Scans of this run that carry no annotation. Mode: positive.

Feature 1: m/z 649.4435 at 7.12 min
649.4449 : 506
647.4045 : 24
647.3590 : 13
646.3986 : 54
646.3456 : 16
463.2974 : 26
341.3015 : 18
207.9925 : 13
185.0722 : 64
184.0716 : 999
184.0192 : 11
124.9986 : 14

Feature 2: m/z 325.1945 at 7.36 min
325.1934 : 334
186.2203 : 999
184.2044 : 128
138.5315 : 138

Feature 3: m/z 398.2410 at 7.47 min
398.2400 : 999
396.2229 : 25
184.0705 : 43

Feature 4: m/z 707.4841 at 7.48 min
707.4845 : 999
521.3805 : 19
398.2416 : 30
341.3012 : 27
185.0717 : 29
184.0702 : 474
124.9987 : 17
86.0973 : 29

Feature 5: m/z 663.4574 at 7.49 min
663.4603 : 999
481.3358 : 14
477.3508 : 22
398.2422 : 11
185.0742 : 13
184.0707 : 230

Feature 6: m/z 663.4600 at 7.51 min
663.4575 : 999
519.3624 : 16
341.3030 : 14
207.9971 : 10
184.0709 : 217
155.0090 : 14

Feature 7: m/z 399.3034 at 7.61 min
399.3039 : 999
351.2655 : 17
312.2901 : 11
311.2906 : 12
184.0690 : 31
175.0128 : 26
133.0993 : 11

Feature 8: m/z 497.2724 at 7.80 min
497.2723 : 999
442.2145 : 90
441.2130 : 238
380.2627 : 59
371.7656 : 112
371.2607 : 193
362.7572 : 49
362.2521 : 110
322.3418 : 206
264.2657 : 64
216.9716 : 46
184.0716 : 205
180.9559 : 52
158.9572 : 59

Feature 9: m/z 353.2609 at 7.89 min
353.2598 : 85
265.2660 : 124
264.2664 : 489
256.2559 : 59
185.0723 : 82
184.0702 : 999
124.9977 : 274
86.0960 : 53

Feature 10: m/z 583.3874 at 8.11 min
583.3857 : 999
581.8659 : 27
519.2491 : 26
184.0717 : 24

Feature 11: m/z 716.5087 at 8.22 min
714.9653 : 37
714.4625 : 79
666.4697 : 63
577.5019 : 66
576.4964 : 214
575.4953 : 568
542.4811 : 38
337.2690 : 27
239.2332 : 37
185.0703 : 34
184.0699 : 999
131.0814 : 21
124.9967 : 22
95.0850 : 28

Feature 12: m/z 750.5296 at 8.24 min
747.6026 : 54
747.5028 : 89
704.4567 : 101
610.5128 : 44
609.5168 : 87
577.5114 : 39
390.2652 : 44
385.2663 : 138
362.2686 : 54
361.2683 : 197
279.2630 : 52
185.0735 : 96
184.0692 : 999
164.0050 : 60

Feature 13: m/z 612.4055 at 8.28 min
612.4063 : 999
609.2968 : 23
389.2477 : 23
184.0699 : 55

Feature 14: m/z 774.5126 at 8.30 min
774.5143 : 87
772.5078 : 53
756.5067 : 40
720.4545 : 26
719.4503 : 94
596.4656 : 24
595.4598 : 92
573.4809 : 49
185.0717 : 50
184.0693 : 999
173.0779 : 17
146.9794 : 128
124.9964 : 30
86.0941 : 25

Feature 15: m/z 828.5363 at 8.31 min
828.5352 : 320
771.4692 : 34
770.4712 : 100
769.4657 : 184
651.4473 : 37
647.4832 : 39
646.4777 : 110
645.4734 : 259
623.4912 : 36
305.9748 : 52
185.0724 : 52
184.0695 : 999
146.9780 : 185
86.0943 : 41

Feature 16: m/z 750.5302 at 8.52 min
748.5015 : 78
747.4976 : 122
704.4637 : 105
610.5188 : 99
609.5164 : 122
390.2687 : 157
387.2803 : 71
385.2665 : 133
362.2701 : 153
361.2667 : 600
203.1748 : 84
185.0708 : 71
184.0690 : 999
164.0055 : 74

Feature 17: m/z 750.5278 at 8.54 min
747.4976 : 137
704.4594 : 176
692.4832 : 72
609.5135 : 138
390.2702 : 136
387.2848 : 99
385.2685 : 102
362.2679 : 177
361.2670 : 752
203.1743 : 111
185.0746 : 96
184.0684 : 999
164.0043 : 97
107.0841 : 72

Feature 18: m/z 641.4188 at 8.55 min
641.4225 : 999
639.3832 : 75
621.4076 : 17
184.0699 : 22

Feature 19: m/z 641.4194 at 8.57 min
641.4218 : 999
639.3887 : 109
621.0628 : 26
184.0687 : 20

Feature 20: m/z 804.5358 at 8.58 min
804.5348 : 124
802.5286 : 15
746.4671 : 48
745.4628 : 91
623.4858 : 13
622.4757 : 35
621.4742 : 94
600.4896 : 17
599.4916 : 28
185.0712 : 47
184.0689 : 999
146.9787 : 120
124.9964 : 16
86.0946 : 25

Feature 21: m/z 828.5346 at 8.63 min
828.5309 : 171
826.5419 : 23
771.4686 : 17
770.4721 : 53
769.4636 : 91
646.4774 : 60
645.4731 : 127
623.4879 : 36
341.2984 : 17
305.9736 : 48
185.0731 : 42
184.0689 : 999
146.9785 : 88
86.0947 : 38

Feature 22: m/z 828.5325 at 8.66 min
828.5333 : 258
826.5745 : 31
770.4677 : 99
769.4655 : 137
768.4796 : 20
647.4781 : 24
646.4763 : 83
645.4717 : 212
623.4938 : 46
305.9737 : 30
185.0715 : 69
184.0689 : 999
146.9783 : 97
86.0943 : 34

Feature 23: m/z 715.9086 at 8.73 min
576.4960 : 251
575.4922 : 607
521.4977 : 193
520.4971 : 361
282.2728 : 162
265.2635 : 206
264.2627 : 744
204.0814 : 783
186.0727 : 496
184.0680 : 999
168.0624 : 126
144.0624 : 353
138.0517 : 211
126.0519 : 488

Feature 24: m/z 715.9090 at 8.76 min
577.5016 : 75
576.4954 : 138
575.4940 : 437
521.4998 : 104
520.4984 : 154
282.2719 : 79
265.2621 : 86
264.2617 : 668
204.0803 : 387
186.0701 : 302
184.0687 : 999
144.0609 : 236
138.0497 : 147
126.0519 : 265

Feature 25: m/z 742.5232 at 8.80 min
740.4808 : 21
739.9598 : 23
739.4560 : 30
703.4519 : 80
605.4743 : 48
603.5164 : 38
602.5073 : 135
601.5056 : 311
599.4942 : 49
558.4772 : 24
279.2599 : 31
185.0722 : 38
184.0686 : 999
164.0029 : 71

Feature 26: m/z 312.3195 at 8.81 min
312.3193 : 999
88.0734 : 118

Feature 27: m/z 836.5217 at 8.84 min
836.5236 : 105
834.5727 : 27
833.5651 : 45
832.5645 : 25
779.4557 : 28
778.4532 : 56
777.5828 : 28
777.4509 : 124
776.5726 : 52
654.4685 : 41
653.4593 : 95
652.5872 : 36
185.0718 : 115
184.0686 : 999

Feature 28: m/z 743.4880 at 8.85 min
743.4872 : 186
740.5118 : 14
704.4609 : 22
703.4537 : 70
605.4664 : 19
603.5151 : 16
602.5098 : 69
601.5071 : 159
185.0704 : 29
184.0686 : 999
164.0035 : 38
124.9964 : 20
120.9625 : 24
95.0828 : 14

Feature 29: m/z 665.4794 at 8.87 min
665.4816 : 999
663.9424 : 76
663.4288 : 78
663.3674 : 36
662.4576 : 28
622.0164 : 54
409.2397 : 64
353.2203 : 77
317.2007 : 46
184.0655 : 55
158.9578 : 28

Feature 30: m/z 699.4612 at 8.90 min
699.4609 : 414
653.4485 : 11
337.2661 : 16
311.2862 : 27
226.9462 : 21
185.0686 : 19
184.0685 : 999
124.9960 : 46
117.0932 : 11
86.0948 : 12

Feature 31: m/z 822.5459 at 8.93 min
822.5461 : 111
820.5245 : 124
765.4595 : 78
764.4762 : 53
763.4697 : 130
762.4579 : 67
761.4567 : 124
645.4710 : 94
639.4802 : 137
638.4709 : 54
637.4663 : 140
185.0716 : 64
184.0685 : 999
146.9771 : 86

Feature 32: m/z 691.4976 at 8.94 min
691.4965 : 999
689.4816 : 106
689.1167 : 16
688.4733 : 27
621.4060 : 17
505.3363 : 20
503.3077 : 13
447.2814 : 22
409.2460 : 44
389.2414 : 14
353.2186 : 62
339.2826 : 24
184.0685 : 23
117.0873 : 19

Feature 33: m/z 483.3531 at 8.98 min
483.3545 : 999
481.3342 : 18
425.3512 : 36
85.0248 : 54

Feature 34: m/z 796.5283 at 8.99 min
796.5276 : 241
795.0220 : 140
794.5198 : 188
780.5374 : 56
739.4668 : 31
738.4602 : 117
737.4570 : 216
614.4707 : 129
613.4667 : 292
611.4553 : 39
185.0709 : 67
184.0683 : 999
146.9770 : 78
86.0946 : 41

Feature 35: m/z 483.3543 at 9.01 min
483.3543 : 999
85.0267 : 102

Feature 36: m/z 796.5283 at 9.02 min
796.5290 : 121
795.0262 : 87
794.5195 : 109
782.5460 : 22
781.5380 : 33
780.5341 : 62
738.4594 : 59
737.4567 : 119
615.4734 : 22
614.4724 : 59
613.4667 : 130
185.0712 : 54
184.0683 : 999
146.9773 : 52

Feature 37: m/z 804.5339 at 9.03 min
804.5331 : 303
747.4651 : 24
746.4659 : 83
745.4616 : 219
623.4756 : 25
622.4738 : 113
621.4716 : 268
600.4894 : 23
599.4877 : 57
313.2666 : 28
185.0711 : 53
184.0682 : 999
146.9776 : 185
86.0946 : 39

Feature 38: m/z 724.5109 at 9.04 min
722.7888 : 209
669.4294 : 222
668.4846 : 676
666.4664 : 292
545.4424 : 184
544.4935 : 514
542.4783 : 273
364.2545 : 385
362.2681 : 346
361.2662 : 999
279.2615 : 257
203.1732 : 201
184.0699 : 386
146.9775 : 700

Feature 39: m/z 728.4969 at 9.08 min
728.4958 : 950
670.4339 : 166
669.4865 : 213
669.4285 : 477
668.4819 : 618
585.5069 : 194
546.4467 : 166
545.4417 : 457
544.4930 : 388
523.4604 : 334
362.2654 : 211
361.2648 : 150
184.0681 : 998
146.9776 : 999

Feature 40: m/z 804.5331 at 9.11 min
804.5331 : 999
747.4677 : 84
746.4641 : 315
745.4619 : 698
623.4786 : 84
622.4741 : 407
621.4711 : 905
600.4924 : 76
599.4892 : 183
313.2657 : 81
184.0681 : 729
164.9880 : 50
146.9776 : 561
86.0941 : 97

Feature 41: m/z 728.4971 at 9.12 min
728.4927 : 999
670.4360 : 125
669.4838 : 104
669.4311 : 361
668.4841 : 222
585.5085 : 88
546.4444 : 97
545.4420 : 332
544.4939 : 168
524.4625 : 108
523.4586 : 293
362.2690 : 75
184.0684 : 696
146.9775 : 779

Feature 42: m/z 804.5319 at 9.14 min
804.5323 : 999
747.4659 : 77
746.4635 : 342
745.4607 : 723
623.4761 : 85
622.4739 : 406
621.4705 : 925
600.4910 : 69
599.4903 : 175
489.2244 : 43
313.2653 : 75
184.0682 : 535
146.9775 : 575
86.0941 : 96

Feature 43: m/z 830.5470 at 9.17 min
830.5457 : 698
828.5315 : 166
772.4758 : 212
771.4739 : 461
769.4608 : 119
649.4914 : 81
648.4871 : 220
647.4852 : 567
645.4690 : 103
625.5035 : 94
185.0708 : 68
184.0678 : 999
146.9772 : 443
86.0941 : 72

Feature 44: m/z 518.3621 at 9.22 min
475.3110 : 20
474.3090 : 86
473.3050 : 252
451.3653 : 32
419.2464 : 29
418.2476 : 173
417.2451 : 531
363.1934 : 29
362.1856 : 218
362.1218 : 11
361.1831 : 999
306.1259 : 41
305.1213 : 243
249.0598 : 42

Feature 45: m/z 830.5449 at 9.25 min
830.5458 : 999
828.5302 : 69
773.4819 : 93
772.4764 : 303
771.4728 : 609
649.4896 : 73
648.4854 : 375
647.4836 : 800
626.5056 : 78
625.5011 : 158
339.2789 : 68
184.0675 : 777
146.9772 : 573
86.0940 : 104

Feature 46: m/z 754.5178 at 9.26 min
754.5164 : 859
697.4474 : 65
696.4489 : 205
695.4441 : 496
611.5256 : 72
573.4601 : 45
572.4534 : 194
571.4535 : 457
550.4780 : 91
549.4708 : 366
184.0675 : 647
164.9880 : 59
146.9771 : 999
86.0921 : 61

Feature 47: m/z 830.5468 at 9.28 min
830.5464 : 999
828.5333 : 57
773.4818 : 97
772.4783 : 364
771.4744 : 624
649.4921 : 81
648.4871 : 369
647.4850 : 777
645.4686 : 57
626.5082 : 74
625.5032 : 169
184.0672 : 718
146.9775 : 599
86.0941 : 116

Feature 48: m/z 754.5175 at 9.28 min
754.5169 : 953
751.8073 : 56
697.4514 : 68
696.4471 : 265
695.4447 : 627
611.5233 : 83
572.4576 : 227
571.4545 : 581
550.4788 : 189
549.4728 : 438
184.0672 : 615
164.9878 : 77
146.9771 : 999
86.0938 : 106

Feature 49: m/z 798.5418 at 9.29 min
798.5437 : 40
781.5353 : 39
780.5327 : 75
745.4579 : 137
736.4404 : 26
728.5098 : 27
621.4695 : 219
615.4771 : 25
612.4495 : 24
599.4872 : 51
185.0714 : 54
184.0677 : 999
146.9774 : 142
86.0939 : 37

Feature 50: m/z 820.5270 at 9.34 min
820.5224 : 173
817.5508 : 60
804.5278 : 104
762.4568 : 92
761.4503 : 152
754.5192 : 97
647.4834 : 69
638.4652 : 78
637.4634 : 172
621.4695 : 66
185.0704 : 81
184.0676 : 999
146.9767 : 143
86.0941 : 80

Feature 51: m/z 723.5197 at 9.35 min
723.5215 : 542
669.4273 : 233
666.4634 : 122
665.4489 : 344
664.4501 : 785
545.4423 : 185
542.4727 : 171
541.4634 : 410
540.4611 : 999
523.4557 : 171
361.2633 : 313
337.2664 : 132
184.0674 : 380
146.9776 : 759

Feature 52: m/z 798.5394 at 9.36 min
798.5430 : 55
781.5373 : 32
780.5308 : 38
745.4597 : 166
736.4451 : 32
641.4985 : 28
621.4689 : 244
615.4790 : 33
599.4874 : 44
313.2652 : 28
185.0700 : 48
184.0676 : 999
146.9772 : 169
86.0928 : 28

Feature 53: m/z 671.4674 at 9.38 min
671.4672 : 999
669.7643 : 141
669.4291 : 288
669.0942 : 380
668.7586 : 495
668.4318 : 48
668.3830 : 26
391.2386 : 35
338.2697 : 25
335.2067 : 105
333.1929 : 33
184.0646 : 86

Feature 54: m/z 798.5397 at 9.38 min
798.5467 : 67
780.5267 : 48
745.4605 : 176
736.4459 : 37
735.4418 : 30
621.4686 : 290
615.4824 : 35
599.4893 : 55
385.2608 : 35
341.2971 : 51
185.0714 : 71
184.0676 : 999
146.9765 : 156
86.0939 : 36

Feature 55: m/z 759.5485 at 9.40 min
759.5424 : 31
758.0005 : 319
757.5011 : 397
756.5260 : 53
697.4481 : 22
573.4618 : 16
572.4572 : 10
551.4814 : 17
550.4769 : 14
185.0709 : 40
184.0675 : 999
146.9773 : 50
124.9964 : 18
86.0932 : 13

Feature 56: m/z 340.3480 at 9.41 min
340.3473 : 999
338.3325 : 38
184.0634 : 21
89.0755 : 32
88.0733 : 144

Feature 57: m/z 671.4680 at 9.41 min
671.4683 : 999
669.7640 : 96
669.4264 : 291
669.0944 : 374
668.7579 : 451
668.4387 : 53
391.2307 : 26
335.2099 : 112
200.1549 : 22
184.0683 : 73
156.1342 : 22

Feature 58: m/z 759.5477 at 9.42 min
759.5439 : 37
757.9998 : 141
757.4993 : 181
756.5258 : 32
697.4520 : 16
573.4610 : 17
185.0697 : 48
184.0674 : 999
146.9772 : 36
124.9949 : 14
86.0944 : 12

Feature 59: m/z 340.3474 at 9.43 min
340.3470 : 999
338.3343 : 18
184.0688 : 11
88.0732 : 150

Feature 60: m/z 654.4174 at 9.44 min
654.7485 : 865
654.6740 : 53
654.4138 : 927
654.0789 : 999
653.4544 : 78

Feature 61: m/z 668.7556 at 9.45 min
668.7568 : 999
666.4653 : 74
665.4643 : 83
491.3561 : 85
391.2282 : 104
336.2115 : 74
335.2108 : 681
333.1937 : 80
311.2861 : 83
226.9436 : 170

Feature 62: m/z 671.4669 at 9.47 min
671.4660 : 999
669.7606 : 32
669.4336 : 95
669.0878 : 56
668.7598 : 66
668.4313 : 26
392.2375 : 11
391.2384 : 47
337.2582 : 13
336.2140 : 20
335.2088 : 131
200.1602 : 12
184.0686 : 35
156.1327 : 28

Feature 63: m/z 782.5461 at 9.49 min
782.5450 : 89
780.5295 : 112
722.4589 : 33
721.4573 : 74
598.4724 : 36
597.4688 : 73
576.4918 : 17
575.4857 : 37
186.0718 : 10
185.0703 : 64
184.0671 : 999
146.9767 : 128
124.9955 : 12
86.0938 : 23

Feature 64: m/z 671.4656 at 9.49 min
671.4667 : 999
669.4232 : 38
669.0924 : 33
668.7504 : 31
571.3818 : 11
557.3574 : 10
392.2401 : 15
391.2321 : 39
337.2646 : 9
336.2157 : 17
335.2087 : 89
184.0689 : 11

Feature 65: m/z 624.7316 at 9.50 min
624.7294 : 163
623.0153 : 169
622.0112 : 999
558.0009 : 29
540.9880 : 22
539.9885 : 75
477.9741 : 52
475.9810 : 17
455.9754 : 22
415.9604 : 24
393.9610 : 15
351.9469 : 13
226.9451 : 16
184.0676 : 16

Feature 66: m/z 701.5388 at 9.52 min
701.5413 : 20
699.9616 : 13
699.4439 : 18
359.0151 : 15
355.0581 : 29
337.2617 : 27
299.0511 : 23
226.9443 : 33
223.0557 : 14
185.0708 : 45
184.0667 : 999
124.9949 : 34
104.1021 : 14
86.0936 : 18

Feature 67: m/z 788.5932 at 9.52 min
788.5909 : 58
787.0175 : 191
786.5138 : 147
785.5584 : 21
785.4763 : 31
651.5136 : 24
649.4972 : 24
186.0707 : 18
185.0699 : 73
184.0667 : 999
164.0029 : 25
146.9773 : 32
124.9955 : 17
86.0941 : 19

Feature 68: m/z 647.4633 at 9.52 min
647.4678 : 999
645.4508 : 195
644.4440 : 154
644.3647 : 31
625.7234 : 26
625.3989 : 31
625.0689 : 24
624.7349 : 33
392.2296 : 24
391.2335 : 55
336.2109 : 25
335.2028 : 107
333.1899 : 38
158.9619 : 22

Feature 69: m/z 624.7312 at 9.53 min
624.7330 : 208
623.0123 : 170
622.0099 : 999
621.8978 : 22
557.9991 : 34
540.9960 : 16
539.9897 : 61
477.9739 : 48
475.9783 : 24
455.9719 : 27
415.9653 : 19
393.9612 : 17
291.9288 : 16
226.9409 : 20

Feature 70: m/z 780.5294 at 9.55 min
780.5309 : 403
723.4620 : 25
722.4599 : 109
721.4570 : 260
599.4778 : 23
598.4720 : 96
597.4681 : 248
576.4894 : 48
575.4860 : 121
185.0701 : 52
184.0671 : 999
164.9859 : 19
146.9769 : 350
86.0933 : 56

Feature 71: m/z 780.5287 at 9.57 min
780.5289 : 533
723.4645 : 40
722.4589 : 143
721.4570 : 363
599.4725 : 29
598.4720 : 139
597.4688 : 338
576.4906 : 60
575.4880 : 156
185.0701 : 53
184.0671 : 999
164.9866 : 33
146.9768 : 468
86.0939 : 52

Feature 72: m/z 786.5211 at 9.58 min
786.5167 : 151
784.5593 : 54
784.4785 : 11
783.5463 : 50
782.5426 : 12
649.5029 : 11
625.5058 : 11
186.0707 : 17
185.0708 : 94
184.0671 : 999
146.9768 : 31
124.9957 : 20
86.0941 : 13

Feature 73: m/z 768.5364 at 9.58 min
766.8199 : 213
766.4818 : 262
766.1504 : 275
629.5219 : 67
628.5203 : 389
627.5164 : 774
625.4978 : 70
361.2624 : 256
342.2996 : 80
341.2914 : 243
226.9429 : 96
185.0689 : 73
184.0670 : 999
146.9778 : 166

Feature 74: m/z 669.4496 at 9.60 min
669.4493 : 999
667.4469 : 24
624.3970 : 17
390.2245 : 18
389.2198 : 32
351.2404 : 19
337.2625 : 32
335.2133 : 50
334.1978 : 33
333.1953 : 143
311.2823 : 15
227.1203 : 30
226.9445 : 21
158.9554 : 16

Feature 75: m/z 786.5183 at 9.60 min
786.5171 : 167
784.5616 : 53
783.5442 : 47
782.5379 : 12
729.4634 : 12
649.4926 : 13
599.4728 : 10
186.0727 : 12
185.0698 : 81
184.0669 : 999
146.9764 : 31
124.9944 : 14
86.0944 : 13

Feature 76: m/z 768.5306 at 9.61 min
766.8192 : 210
766.4830 : 215
766.1490 : 161
629.5216 : 69
628.5178 : 334
627.5159 : 763
625.4988 : 91
361.2619 : 220
342.2982 : 74
341.2934 : 292
226.9423 : 55
203.1729 : 82
184.0669 : 999
146.9771 : 112

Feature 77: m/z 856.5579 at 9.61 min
856.5551 : 999
799.4908 : 111
798.4893 : 266
797.4884 : 614
780.5253 : 56
675.5034 : 77
674.5016 : 353
673.4944 : 567
652.5185 : 74
651.5178 : 161
365.2949 : 59
184.0665 : 532
146.9764 : 542
86.0926 : 75

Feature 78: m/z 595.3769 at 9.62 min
595.3774 : 999
252.8643 : 95
226.9432 : 123
184.0660 : 118

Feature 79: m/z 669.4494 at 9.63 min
669.4496 : 999
630.3596 : 30
629.3561 : 62
391.2343 : 25
390.2130 : 17
389.2170 : 87
337.2634 : 28
334.1989 : 18
333.1936 : 116
226.9453 : 35
158.9595 : 27

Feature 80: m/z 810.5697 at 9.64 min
810.5740 : 63
808.5580 : 103
807.5426 : 70
806.5389 : 24
751.5009 : 37
748.4749 : 43
747.4690 : 29
627.5126 : 35
624.4827 : 44
623.4781 : 26
185.0695 : 52
184.0667 : 999
146.9764 : 140
86.0937 : 24

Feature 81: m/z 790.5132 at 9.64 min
790.5142 : 84
788.5903 : 70
788.5322 : 82
788.0169 : 45
787.5186 : 131
787.0204 : 214
786.5193 : 65
729.4576 : 70
649.4995 : 80
647.4842 : 85
185.0705 : 79
184.0668 : 999
164.0027 : 59
146.9763 : 110

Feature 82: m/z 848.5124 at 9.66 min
846.5146 : 80
791.4888 : 96
789.4745 : 82
782.5375 : 169
781.5328 : 583
780.5283 : 999
722.4565 : 149
721.4566 : 348
663.4723 : 102
597.4662 : 212
575.4832 : 126
184.0657 : 398
146.9775 : 316
86.0926 : 72

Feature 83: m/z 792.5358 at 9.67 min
790.5128 : 179
789.5966 : 64
789.5376 : 67
780.5295 : 98
747.4716 : 92
730.4647 : 87
650.5002 : 100
649.4965 : 185
648.4844 : 86
597.4670 : 65
185.0699 : 85
184.0670 : 999
164.0025 : 150
146.9764 : 175

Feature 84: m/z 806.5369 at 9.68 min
806.5404 : 281
804.5247 : 218
748.4744 : 91
747.4691 : 175
746.4574 : 65
745.4531 : 149
624.4826 : 85
623.4798 : 176
622.4694 : 100
621.4651 : 217
601.4998 : 82
184.0664 : 999
146.9760 : 446
86.0935 : 85

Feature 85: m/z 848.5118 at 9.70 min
846.5338 : 54
791.4948 : 67
782.5328 : 111
781.5328 : 528
780.5259 : 999
722.4574 : 108
721.4554 : 336
665.4943 : 56
663.4774 : 61
598.4668 : 95
597.4659 : 210
575.4838 : 99
184.0666 : 391
146.9765 : 336

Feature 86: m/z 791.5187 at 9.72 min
789.5375 : 69
788.5295 : 97
780.5284 : 89
747.4724 : 93
730.4638 : 94
729.4615 : 172
650.5002 : 68
649.4959 : 159
648.4873 : 81
647.4818 : 113
185.0700 : 85
184.0666 : 999
164.0018 : 137
146.9767 : 210

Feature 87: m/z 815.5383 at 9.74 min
815.5348 : 681
813.5004 : 119
812.4891 : 130
781.5303 : 40
780.5200 : 71
756.4744 : 50
755.4813 : 95
631.4917 : 45
628.5139 : 40
597.4641 : 39
185.0692 : 63
184.0664 : 999
146.9771 : 145
86.0951 : 43

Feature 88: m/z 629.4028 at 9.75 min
629.3995 : 999
627.4255 : 77
626.4471 : 58
571.3509 : 80
158.9603 : 85

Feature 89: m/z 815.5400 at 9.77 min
815.5366 : 999
813.4999 : 91
812.4966 : 201
781.5276 : 32
780.5300 : 70
761.4452 : 35
756.4825 : 60
755.4808 : 103
721.4553 : 32
637.4677 : 31
609.5125 : 32
185.0705 : 66
184.0662 : 930
146.9749 : 122

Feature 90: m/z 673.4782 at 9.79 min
673.4794 : 999
671.4609 : 127
670.4506 : 83
508.3951 : 21
392.2341 : 20
391.2291 : 39
335.2086 : 85
184.0690 : 29

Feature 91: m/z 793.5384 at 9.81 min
791.5231 : 91
790.5144 : 160
781.5263 : 70
780.5224 : 119
748.4755 : 84
747.4699 : 163
737.4467 : 77
721.4557 : 80
650.4964 : 72
649.4966 : 206
185.0699 : 83
184.0665 : 999
164.0025 : 153
146.9762 : 151

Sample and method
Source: Mus musculus
Mass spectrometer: impact
Preparation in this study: Tissue extracts analysed by C18 reversed-phase UHPLC on a Bruker maXis Impact, positive polarity LC-MS/MS.
Sample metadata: method: C18 RP-UHPLC positive maXis Impact; material: uterus
